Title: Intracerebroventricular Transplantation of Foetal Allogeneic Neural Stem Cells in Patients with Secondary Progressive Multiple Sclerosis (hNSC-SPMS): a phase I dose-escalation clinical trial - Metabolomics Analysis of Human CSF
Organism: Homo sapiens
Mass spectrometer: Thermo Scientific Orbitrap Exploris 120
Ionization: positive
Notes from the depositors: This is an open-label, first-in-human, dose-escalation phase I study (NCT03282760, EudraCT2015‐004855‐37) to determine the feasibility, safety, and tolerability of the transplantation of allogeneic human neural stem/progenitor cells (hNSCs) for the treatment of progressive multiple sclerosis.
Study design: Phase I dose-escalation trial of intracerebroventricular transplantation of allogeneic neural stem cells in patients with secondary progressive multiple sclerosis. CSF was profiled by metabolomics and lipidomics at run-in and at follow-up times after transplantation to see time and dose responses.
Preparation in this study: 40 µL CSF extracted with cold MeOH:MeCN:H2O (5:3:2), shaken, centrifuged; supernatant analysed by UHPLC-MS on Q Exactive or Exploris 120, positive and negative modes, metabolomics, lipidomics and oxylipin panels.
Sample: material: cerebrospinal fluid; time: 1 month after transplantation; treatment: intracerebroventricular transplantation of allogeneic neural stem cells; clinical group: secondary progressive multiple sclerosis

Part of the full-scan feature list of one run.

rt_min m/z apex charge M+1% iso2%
2.19 350.3418 7.9e4 - - -
2.19 839.4193 7.3e4 - - -
2.19 277.0955 7.2e4 - - -
2.19 369.2633 5.6e4 - - -
2.19 235.0690 6.7e5 2 26 -
2.19 356.0689 6.5e5 1 10 13
2.19 135.0805 5.5e5 - - -
2.19 357.0668 5.3e5 1 17 -
2.19 165.0757 5.3e5 - - -
2.19 867.3717 4.5e5 1 51 14
2.19 919.3852 3.5e5 - - -
2.19 408.1180 2.4e5 - - -
2.19 515.1367 2.2e5 - - -
2.19 573.1682 2.2e5 1 34 -
2.19 119.0869 1.9e5 - - -
2.19 223.0087 1.6e5 - - -
2.19 709.1474 1.5e5 - - -
2.19 256.5822 1.3e5 - - -
2.19 174.1277 1.3e5 - - -
2.19 151.1118 1.2e5 - - -
2.19 445.0107 1.2e5 - - -
2.19 135.0790 8.7e4 - - -
2.19 279.1228 6.1e4 - - -
2.19 73.0464 5.8e4 - - -
2.19 514.3166 5.0e4 - - -
2.19 401.2874 4.6e4 - - -
2.20 295.1905 6.8e5 - - -
2.20 271.1880 6.6e5 - - -
2.20 339.1544 2.2e5 - - -
2.20 435.0553 2.2e5 - - -
2.20 641.1560 2.0e5 - - -
2.20 391.0916 2.0e5 - - -
2.20 243.5221 1.8e5 - - -
2.20 249.2061 1.7e5 - - -
2.20 481.0609 1.6e5 - - -
2.20 495.1520 1.6e5 - - -
2.20 145.9855 1.4e5 - - -
2.20 80.0370 1.4e5 - - -
2.20 211.1692 1.3e5 - - -
2.20 436.0547 1.1e5 - - -
